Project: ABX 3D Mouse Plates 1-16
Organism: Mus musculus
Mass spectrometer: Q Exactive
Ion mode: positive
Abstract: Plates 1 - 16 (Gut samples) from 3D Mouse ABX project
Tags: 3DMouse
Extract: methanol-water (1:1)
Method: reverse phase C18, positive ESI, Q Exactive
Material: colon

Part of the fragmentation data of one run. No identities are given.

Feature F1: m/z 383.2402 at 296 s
72.081|4,81.966|2,239.853|2,251.040|2,322.362|2,325.353|2,383.241|100

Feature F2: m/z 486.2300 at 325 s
94.095|3,201.017|3,355.174|8,427.193|6,444.215|4,445.204|100,446.207|15,463.215|21

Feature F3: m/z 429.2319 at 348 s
85.028|9,95.085|13,133.101|15,146.050|11,151.843|11,172.953|16,210.968|12,225.151|9,429.234|100

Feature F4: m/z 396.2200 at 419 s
83.086|4,113.000|42,169.026|50,170.996|4,173.011|6,174.990|4,185.011|4,189.006|6,215.058|24,271.084|17,289.095|5,335.167|25,336.187|4,337.183|100,338.187|12,355.194|63,373.190|17,378.213|4

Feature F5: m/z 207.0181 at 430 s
115.964|100,116.972|4,133.975|32,156.992|2,165.114|3,165.992|6,184.002|11

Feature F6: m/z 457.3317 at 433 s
95.086|7,97.060|7,127.121|7,127.142|6,151.030|7,169.026|40,302.136|6,321.276|39,322.279|8,341.691|7,447.694|7,457.329|100

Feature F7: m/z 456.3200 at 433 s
65.056|2,128.875|2,169.024|3,184.184|3,209.755|2,238.097|2,319.261|3,321.277|53,456.322|100

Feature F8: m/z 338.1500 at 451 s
132.996|12,142.981|22,144.996|14,156.996|10,159.012|37,171.011|21,172.991|23,176.985|55,187.006|27,191.001|100,192.004|10,203.001|9,205.017|35,225.023|11,227.038|73,228.041|29,269.085|11,281.085|30

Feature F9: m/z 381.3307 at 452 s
82.964|4,113.964|26,129.048|18,145.043|29,151.978|5,179.005|4,336.162|6,381.330|100

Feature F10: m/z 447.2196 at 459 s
98.984|21,154.941|5,155.011|53,168.958|23,172.952|4,183.042|59,186.968|100,204.979|34,288.941|4,433.205|6,447.219|27

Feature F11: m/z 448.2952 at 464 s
98.984|23,155.011|56,168.957|8,172.954|4,183.042|68,186.968|63,204.979|18,299.235|47,433.202|6,448.295|100

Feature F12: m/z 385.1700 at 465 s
131.001|16,140.985|25,143.000|18,155.000|18,167.001|22,169.016|27,170.996|23,174.990|48,183.032|16,184.074|16,185.011|19,189.006|100,203.021|21,209.011|21,211.027|25,215.020|18,223.027|18,385.168|83

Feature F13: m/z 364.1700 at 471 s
132.996|38,142.980|40,156.996|37,159.012|52,168.996|31,171.011|51,176.986|71,183.012|42,185.028|33,187.006|48,191.001|100,203.001|32,205.017|41,213.022|51,225.022|51,227.038|33,231.033|77,364.170|36

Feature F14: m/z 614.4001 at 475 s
55.935|8,73.945|3,90.948|5,129.972|5,151.977|6,165.971|8,255.069|3,264.081|5,275.074|13,277.089|11,278.096|10,289.089|5,291.104|5,295.100|10,330.128|7,332.143|14,334.159|100,335.164|13

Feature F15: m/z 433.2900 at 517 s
188.107|23,197.839|4,203.119|17,214.123|5,216.140|65,217.144|5,231.150|42,258.185|5,269.925|4,294.996|4,375.209|30,377.223|21,416.258|6,433.286|100

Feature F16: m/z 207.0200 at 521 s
115.964|100,116.972|5,133.975|35,156.991|4,165.114|2,165.991|6,184.002|12

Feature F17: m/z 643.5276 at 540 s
57.081|5,59.050|13,95.086|6,176.006|5,361.274|8,435.293|6,643.530|100

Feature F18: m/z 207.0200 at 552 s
113.964|2,115.964|100,116.973|6,133.975|37,156.991|4,165.114|3,165.991|7,184.002|10

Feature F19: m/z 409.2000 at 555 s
96.047|7,102.855|6,113.000|27,151.834|8,169.026|13,218.229|6,290.278|7,333.151|12,335.167|100

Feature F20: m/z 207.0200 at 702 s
115.964|100,116.972|5,124.087|2,133.975|35,148.087|4,156.991|3,165.113|7,165.991|5,166.098|3,184.002|11
